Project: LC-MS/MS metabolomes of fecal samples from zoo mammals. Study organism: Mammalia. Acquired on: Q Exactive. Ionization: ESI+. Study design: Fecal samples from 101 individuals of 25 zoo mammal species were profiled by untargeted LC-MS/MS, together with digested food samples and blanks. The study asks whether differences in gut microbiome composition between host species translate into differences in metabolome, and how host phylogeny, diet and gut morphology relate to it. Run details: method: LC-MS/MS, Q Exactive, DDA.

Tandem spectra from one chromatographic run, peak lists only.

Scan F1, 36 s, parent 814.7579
> (80.9479 52)
> (82.9448 21)
> (90.9766 43)
> (96.9218 100)
> (98.9189 27)
> (106.9503 12)
> (112.8956 59)
> (114.8932 28)
> (158.9639 16)
> (196.8643 6)
> (198.8628 6)
> (206.8933 13)
> (208.8924 11)
> (216.9226 36)
> (218.9201 14)
> (222.8674 24)
> (226.9523 11)
> (232.8964 58)
> (234.8938 6)
> (238.8409 6)
> (242.9254 9)
> (254.8238 8)
> (256.8212 17)
> (258.8183 14)
> (270.7974 6)
> (272.7948 6)
> (280.8259 7)
> (288.7671 7)

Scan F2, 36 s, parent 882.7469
> (80.9479 43)
> (82.9448 17)
> (90.9766 15)
> (96.9217 100)
> (98.9190 30)
> (112.8957 74)
> (114.8932 30)
> (198.8624 3)
> (200.8592 4)
> (206.8942 14)
> (208.8906 12)
> (216.9213 14)
> (218.9199 9)
> (222.8672 11)
> (232.8953 4)
> (254.8234 11)
> (256.8201 24)
> (258.8180 19)
> (260.8133 4)
> (264.8534 5)
> (266.8510 8)
> (268.8466 4)
> (270.7977 20)
> (272.7939 9)
> (316.7745 4)
> (374.7358 4)
> (384.7628 7)
> (388.7116 7)

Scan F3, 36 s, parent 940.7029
> (80.9478 27)
> (82.9449 12)
> (90.9765 2)
> (96.9218 100)
> (98.9189 30)
> (112.8956 72)
> (114.8929 34)
> (196.8649 4)
> (198.8621 9)
> (206.8939 9)
> (208.8908 9)
> (212.8389 3)
> (216.9226 4)
> (218.9193 3)
> (222.8678 3)
> (232.8962 3)
> (254.8232 10)
> (256.8203 19)
> (258.8166 9)
> (266.8498 4)
> (270.7978 22)
> (272.7954 14)
> (274.7920 3)
> (288.7688 3)
> (342.7338 2)
> (370.7395 3)
> (384.7658 3)
> (388.7141 6)

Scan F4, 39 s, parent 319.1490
> (80.9478 14)
> (82.9448 10)
> (86.0995 2)
> (157.0111 16)
> (169.0692 2)
> (184.0579 15)
> (185.0605 3)
> (204.0977 3)
> (214.0064 4)
> (229.1179 21)
> (301.1436 4)
> (319.1492 100)

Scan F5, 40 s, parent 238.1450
> (69.0337 2)
> (72.9372 4)
> (84.0443 2)
> (85.0283 3)
> (89.9401 4)
> (90.9476 9)
> (102.9476 2)
> (107.9505 8)
> (115.9556 3)
> (118.9429 2)
> (125.9609 6)
> (131.9503 6)
> (133.9658 8)
> (145.9660 11)
> (147.9816 3)
> (149.9608 12)
> (151.9766 14)
> (163.9765 23)
> (164.9845 11)
> (165.9919 5)
> (167.9940 4)
> (177.9922 100)
> (178.9950 4)
> (179.9713 7)
> (189.9922 6)
> (192.0866 3)
> (208.0023 7)
> (220.1183 2)

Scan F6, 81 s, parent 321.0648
> (57.0702 1)
> (149.0126 1)
> (154.9819 2)
> (164.9850 2)
> (172.9917 2)
> (180.9972 2)
> (199.0077 14)
> (209.0598 5)
> (211.0075 16)
> (221.0103 11)
> (228.0211 4)
> (228.9685 16)
> (229.0183 100)
> (231.0842 1)
> (235.0755 2)
> (246.9787 29)
> (247.0298 2)
> (247.0751 7)
> (249.0924 2)
> (291.1005 1)

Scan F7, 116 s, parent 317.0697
> (168.9977 2)
> (187.0078 8)
> (199.0079 1)
> (213.0229 2)
> (219.0539 9)
> (225.0230 7)
> (235.0261 3)
> (237.0642 8)
> (242.0378 5)
> (243.0340 100)
> (269.0496 9)
> (317.0706 34)

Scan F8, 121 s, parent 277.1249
> (57.0703 1)
> (85.0646 1)
> (113.8663 1)
> (132.0663 1)
> (138.0436 1)
> (149.0125 1)
> (164.9844 6)
> (190.9997 6)
> (203.0003 3)
> (213.1598 1)
> (216.1244 1)
> (221.0098 1)
> (235.0256 1)
> (235.1692 18)
> (259.0719 1)
> (277.1255 100)

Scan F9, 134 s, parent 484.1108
> (205.0370 3)
> (261.0642 100)
> (264.7082 2)
> (279.0748 33)
> (302.0904 3)
> (321.0855 14)

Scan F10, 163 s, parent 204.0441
> (81.0005 4)
> (81.0697 1)
> (97.0076 2)
> (107.0855 2)
> (121.9579 10)
> (124.1119 3)
> (125.0027 2)
> (133.0072 4)
> (139.9687 2)
> (139.9818 7)
> (145.0075 29)
> (145.0646 7)
> (151.0181 9)
> (162.0308 3)
> (162.0549 35)
> (163.0178 100)
> (163.0577 6)
> (181.0286 47)
> (186.0335 2)
> (186.1495 3)
> (204.0439 2)

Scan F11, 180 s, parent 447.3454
> (86.0965 100)
> (197.1282 15)
> (201.1235 45)
> (254.8270 14)
> (389.1782 32)
> (416.9404 14)

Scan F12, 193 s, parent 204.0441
> (69.0699 1)
> (81.0005 4)
> (97.0074 3)
> (107.0853 2)
> (121.9577 20)
> (124.1117 3)
> (125.0026 2)
> (133.0074 5)
> (136.0618 9)
> (139.9684 3)
> (139.9818 11)
> (145.0075 36)
> (151.0182 10)
> (162.0309 4)
> (163.0178 100)
> (181.0285 49)
> (186.0340 3)
> (204.0454 1)

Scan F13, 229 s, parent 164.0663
> (56.9650 2)
> (82.0137 19)
> (100.0243 100)
> (105.0334 13)
> (106.0367 1)
> (115.0866 21)
> (118.0348 33)
> (121.9578 10)
> (123.0401 11)
> (123.9548 7)
> (131.0013 3)
> (132.0493 3)
> (136.0758 1)
> (139.9684 2)
> (139.9820 2)
> (141.0506 6)
> (141.9655 1)
> (149.0122 10)
> (164.0687 1)

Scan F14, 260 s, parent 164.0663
> (56.9653 1)
> (82.0137 19)
> (100.0243 100)
> (101.0251 1)
> (105.0334 12)
> (106.0368 2)
> (107.0853 1)
> (115.0866 13)
> (118.0349 33)
> (118.0864 1)
> (121.9579 9)
> (123.0403 14)
> (123.9547 5)
> (131.0014 3)
> (132.0492 2)
> (139.9682 1)
> (139.9820 1)
> (140.0296 1)
> (141.0508 7)
> (141.9656 1)
> (149.0121 6)

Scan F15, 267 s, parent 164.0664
> (56.9651 1)
> (58.9982 1)
> (80.9314 1)
> (82.0137 18)
> (100.0242 100)
> (101.0251 1)
> (105.0334 11)
> (106.0365 2)
> (107.0854 1)
> (115.0865 13)
> (116.0899 1)
> (118.0348 33)
> (121.9577 8)
> (123.0401 14)
> (123.9548 5)
> (131.0015 3)
> (132.0491 2)
> (139.9685 1)
> (139.9820 2)
> (140.0298 1)
> (141.0508 5)
> (149.0121 6)

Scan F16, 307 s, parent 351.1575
> (56.9645 2)
> (101.0596 5)
> (264.9338 5)
> (269.1053 11)
> (282.9443 7)
> (287.1159 73)
> (305.1266 100)
> (308.9686 3)
> (310.1313 6)
> (323.1371 2)
> (328.1421 7)

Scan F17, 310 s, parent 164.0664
> (56.9651 1)
> (82.0137 20)
> (100.0242 100)
> (101.0252 1)
> (105.0334 10)
> (106.0370 1)
> (115.0865 18)
> (118.0348 33)
> (121.9578 6)
> (123.0401 15)
> (123.9546 4)
> (131.0015 3)
> (132.0491 2)
> (140.0296 1)
> (141.0504 6)
> (149.0121 9)

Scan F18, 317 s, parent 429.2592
> (51.9501 5)
> (64.0192 5)
> (65.0706 6)
> (81.0698 6)
> (95.0856 5)
> (97.0657 6)
> (107.0853 6)
> (133.0645 10)
> (171.1177 7)
> (269.1903 9)
> (392.7724 6)
> (429.2553 100)

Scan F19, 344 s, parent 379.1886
> (297.1356 13)
> (315.1472 65)
> (333.1577 100)
> (338.1633 6)
> (351.1684 2)
> (356.1741 8)

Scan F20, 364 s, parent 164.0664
> (58.9982 1)
> (82.0137 18)
> (100.0242 100)
> (101.0253 1)
> (105.0334 9)
> (106.0367 1)
> (107.0854 1)
> (115.0865 12)
> (118.0348 32)
> (121.9578 6)
> (123.0402 15)
> (123.9548 3)
> (131.0016 2)
> (132.0494 1)
> (141.0507 5)
> (149.0120 5)

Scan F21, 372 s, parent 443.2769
> (81.0700 4)
> (95.0854 9)
> (97.0647 13)
> (99.0440 26)
> (105.0701 3)
> (107.0855 8)
> (109.1010 3)
> (121.0648 4)
> (121.1012 10)
> (127.0388 36)
> (145.0493 17)
> (145.1007 4)
> (149.1325 4)
> (157.0854 3)
> (159.1168 4)
> (161.1320 5)
> (171.1174 4)
> (173.1323 12)
> (211.1478 12)
> (241.1954 3)
> (251.1784 8)
> (269.1896 100)
> (281.2261 13)
> (299.2361 15)
> (401.1694 4)
> (407.2580 12)
> (425.2674 22)
> (443.2757 59)

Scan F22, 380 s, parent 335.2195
> (81.0699 6)
> (95.0854 27)
> (107.0856 7)
> (109.1013 6)
> (121.1012 5)
> (149.1323 9)
> (195.1373 5)
> (207.1366 5)
> (229.1948 6)
> (243.2108 8)
> (257.1910 8)
> (271.2056 34)
> (273.1864 9)
> (273.2197 4)
> (275.1998 5)
> (289.2157 57)
> (299.2000 6)
> (317.2099 8)
> (335.2185 100)

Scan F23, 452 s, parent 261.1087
> (70.0891 8)
> (84.0480 8)
> (113.0708 19)
> (196.9560 10)
> (196.9738 35)
> (201.0718 11)
> (219.9904 14)
> (261.1085 100)

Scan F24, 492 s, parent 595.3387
> (162.9066 19)
> (168.0630 4)
> (217.7883 4)
> (358.0128 4)
> (455.3123 100)
> (456.3175 6)

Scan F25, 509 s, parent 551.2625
> (56.9900 3)
> (478.2358 34)
> (551.2661 100)

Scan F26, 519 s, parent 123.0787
> (54.0343 2)
> (81.0447 6)
> (82.0525 100)
> (83.0603 5)
> (95.0603 1)
> (123.0790 27)

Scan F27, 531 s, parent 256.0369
> (90.0691 8)
> (113.0708 99)
> (171.0213 100)
> (183.7881 9)
> (187.0170 81)
> (189.0316 51)
> (205.0272 17)
> (212.0493 9)
> (215.0108 54)
> (225.1845 8)
> (233.0213 33)

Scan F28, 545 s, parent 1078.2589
> (91.0573 22)
> (128.8416 6)
> (151.0556 7)
> (909.2482 7)
> (1078.2620 100)

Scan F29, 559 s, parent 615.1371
> (59.0610 4)
> (90.9766 6)
> (91.0573 29)
> (93.0541 7)
> (98.0510 5)
> (158.9637 10)
> (226.9497 6)
> (239.0929 6)
> (241.0918 11)
> (285.0100 9)
> (301.0582 7)
> (357.0674 20)
> (359.0639 9)
> (452.0840 6)
> (615.1378 100)

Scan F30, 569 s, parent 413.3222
> (159.0276 2)
> (281.0559 3)
> (371.1612 25)
> (372.1649 14)
> (413.3240 100)

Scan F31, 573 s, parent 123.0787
> (81.0448 2)
> (82.0525 100)
> (95.0603 1)
> (123.0787 6)

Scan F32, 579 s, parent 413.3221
> (65.9756 2)
> (90.9764 3)
> (156.8295 2)
> (169.1359 2)
> (338.9567 2)
> (371.1616 15)
> (372.1661 12)
> (392.9940 2)
> (395.0799 2)
> (413.3232 100)

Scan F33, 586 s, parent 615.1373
> (55.9924 5)
> (56.9762 4)
> (90.9766 5)
> (91.0573 23)
> (93.0544 6)
> (158.9642 10)
> (167.0556 8)
> (232.8466 5)
> (239.0936 8)
> (241.0952 7)
> (287.0067 10)
> (288.0070 8)
> (301.0599 5)
> (302.0628 5)
> (357.0678 18)
> (565.1896 5)
> (615.1391 100)

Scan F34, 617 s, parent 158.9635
> (66.0341 3)
> (71.9225 2)
> (90.9766 100)
> (91.0290 2)
> (117.0915 2)
> (118.0399 8)
> (132.0556 3)

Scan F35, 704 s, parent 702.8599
> (90.9765 16)
> (158.9640 35)
> (226.9513 100)

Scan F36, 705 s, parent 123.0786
> (82.0525 100)
> (104.0426 4)

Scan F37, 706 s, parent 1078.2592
> (115.0275 5)
> (158.9647 5)
> (197.8672 6)
> (226.9512 12)
> (567.5678 6)
> (633.3217 6)
> (894.4347 5)
> (1078.2611 100)

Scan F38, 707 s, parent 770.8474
> (90.9766 14)
> (158.9640 29)
> (195.0025 2)
> (226.9512 100)
> (362.9271 2)

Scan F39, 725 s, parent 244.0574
> (62.0602 2)
> (75.0735 2)
> (84.9598 5)
> (88.9525 48)
> (106.9630 5)
> (113.0707 8)
> (114.9560 34)
> (116.9518 4)
> (128.9596 2)
> (132.9665 25)
> (160.9494 5)
> (162.9735 5)
> (175.0370 3)
> (178.9596 100)
> (180.9547 19)
> (180.9840 14)
> (193.0473 11)
> (196.9700 20)
> (201.9758 16)
> (203.0316 30)
> (203.0690 3)
> (210.1772 2)
> (221.0423 87)
> (226.2172 3)
> (239.0531 13)
> (244.0582 9)

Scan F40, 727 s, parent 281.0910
> (84.9595 18)
> (102.9700 3)
> (171.0437 2)
> (189.0542 3)
> (199.0385 42)
> (217.0491 100)
> (235.0596 11)
> (240.0650 12)

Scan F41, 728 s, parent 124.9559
> (56.0497 2)
> (59.9612 1)
> (60.9579 38)
> (72.0091 9)
> (81.0142 92)
> (83.0602 25)
> (83.9298 2)
> (84.0444 2)
> (90.0195 100)
> (97.0647 1)
> (99.0247 10)
> (102.0218 2)
> (107.0596 1)
> (113.0345 1)

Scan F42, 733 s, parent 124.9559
> (55.0546 2)
> (59.9612 2)
> (60.9579 34)
> (72.0089 19)
> (79.0545 2)
> (79.9173 2)
> (81.0142 100)
> (83.0494 2)
> (83.0602 16)
> (83.9300 10)
> (84.0447 4)
> (90.0196 75)
> (93.0238 2)
> (99.0250 2)
> (101.0249 3)
> (102.0219 7)
> (119.9508 2)

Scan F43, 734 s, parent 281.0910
> (84.9596 17)
> (102.9701 2)
> (171.0438 2)
> (189.0545 3)
> (199.0387 37)
> (217.0493 100)
> (235.0598 11)
> (240.0652 12)

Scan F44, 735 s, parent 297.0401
> (99.0551 5)
> (113.0708 100)
> (170.0247 4)
> (171.0213 47)
> (173.0765 4)
> (186.0084 6)
> (187.0163 36)
> (189.0318 31)
> (201.0717 52)
> (202.0042 4)
> (205.0266 10)
> (212.0475 8)
> (214.9765 12)
> (215.0110 95)
> (219.0822 6)
> (224.0882 7)
> (228.0194 52)
> (229.0270 8)
> (230.0350 9)
> (231.8992 3)
> (232.0238 4)
> (232.9276 4)
> (232.9861 10)
> (233.0215 55)
> (246.0298 4)
> (251.0351 5)
> (256.0375 11)
> (274.0247 28)

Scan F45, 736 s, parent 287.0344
> (113.0709 2)
> (149.0119 1)
> (155.9747 2)
> (203.9857 1)
> (204.9824 42)
> (217.0494 1)
> (221.9962 4)
> (222.9929 100)
> (240.9385 1)
> (246.0090 14)

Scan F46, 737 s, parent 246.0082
> (52.9326 1)
> (84.9596 2)
> (88.9685 2)
> (113.0708 10)
> (115.0870 2)
> (116.9515 3)
> (128.9502 10)
> (134.9622 2)
> (146.9614 3)
> (162.9735 2)
> (176.9717 44)
> (179.0775 3)
> (180.9556 11)
> (180.9844 5)
> (186.0083 12)
> (193.0024 2)
> (194.9821 18)
> (195.0722 9)
> (203.9030 1)
> (204.0190 10)
> (204.9825 44)
> (205.0559 13)
> (217.9986 1)
> (222.0295 9)
> (222.9930 100)
> (223.0664 44)
> (228.2321 2)
> (246.0098 11)

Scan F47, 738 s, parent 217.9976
> (81.0005 6)
> (88.9684 4)
> (113.0706 7)
> (125.9533 6)
> (126.9552 5)
> (128.9507 31)
> (131.0016 15)
> (134.9537 17)
> (135.9263 56)
> (138.1276 4)
> (146.9614 17)
> (149.0121 40)
> (151.9395 6)
> (152.9643 31)
> (153.9369 100)
> (167.0221 9)
> (169.9770 5)
> (171.9473 8)
> (172.0285 5)
> (175.9802 4)
> (176.9534 20)
> (176.9718 96)
> (177.0064 29)
> (177.0612 14)
> (194.9825 33)
> (195.0187 22)
> (195.0719 77)
> (217.9984 8)

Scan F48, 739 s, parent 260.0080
> (56.0501 1)
> (99.0551 1)
> (113.0709 100)
> (114.0787 21)
> (115.9794 2)
> (149.0121 1)
> (155.0127 1)
> (155.9747 5)
> (170.9848 4)
> (171.9934 1)
> (173.0005 6)
> (173.0230 6)
> (177.0075 1)
> (187.0164 2)
> (188.0238 17)
> (190.0038 1)
> (191.0117 5)
> (202.0033 1)
> (207.8754 6)
> (208.0139 4)
> (208.8766 1)
> (215.0117 2)
> (224.9517 2)
> (225.8860 9)
> (226.8871 2)
> (231.8921 1)
> (235.8701 2)
> (248.9030 1)

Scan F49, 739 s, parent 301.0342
> (85.0758 1)
> (113.0708 100)
> (114.0788 29)
> (115.9793 4)
> (170.9845 5)
> (171.9929 1)
> (173.0003 2)
> (187.0164 8)
> (188.0240 28)
> (190.0033 3)
> (191.0116 2)
> (197.8903 2)
> (202.0030 5)
> (205.0270 2)
> (207.8759 5)
> (208.0140 7)
> (211.0397 2)
> (214.0031 5)
> (215.0116 3)
> (215.9013 1)
> (220.0137 3)
> (225.8861 6)
> (226.8858 2)
> (235.8704 9)
> (236.8719 5)
> (253.8806 5)
> (254.8863 2)
> (260.0088 14)

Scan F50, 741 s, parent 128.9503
> (58.0653 2)
> (77.0012 2)
> (83.0858 1)
> (84.0152 1)
> (85.0068 100)
> (86.0063 77)
> (88.0756 13)
> (93.0203 1)
> (94.0121 26)
> (95.0114 12)
> (97.0150 9)
> (101.0707 1)
> (108.0226 6)
> (109.0222 2)
> (111.0443 1)
> (111.9683 35)
> (122.0193 5)

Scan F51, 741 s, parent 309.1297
> (65.0612 2)
> (113.0708 21)
> (115.0865 3)
> (137.0682 3)
> (141.9588 2)
> (147.9612 2)
> (149.0125 2)
> (155.9752 3)
> (161.2006 2)
> (183.0114 2)
> (192.9112 3)
> (202.8949 24)
> (203.8964 8)
> (220.8849 5)
> (220.9057 88)
> (221.9070 33)
> (222.9040 3)
> (228.0198 3)
> (238.9162 19)
> (239.9176 5)
> (243.9217 18)
> (244.9238 3)
> (246.0296 10)
> (263.9439 3)
> (265.2761 2)
> (309.1306 100)
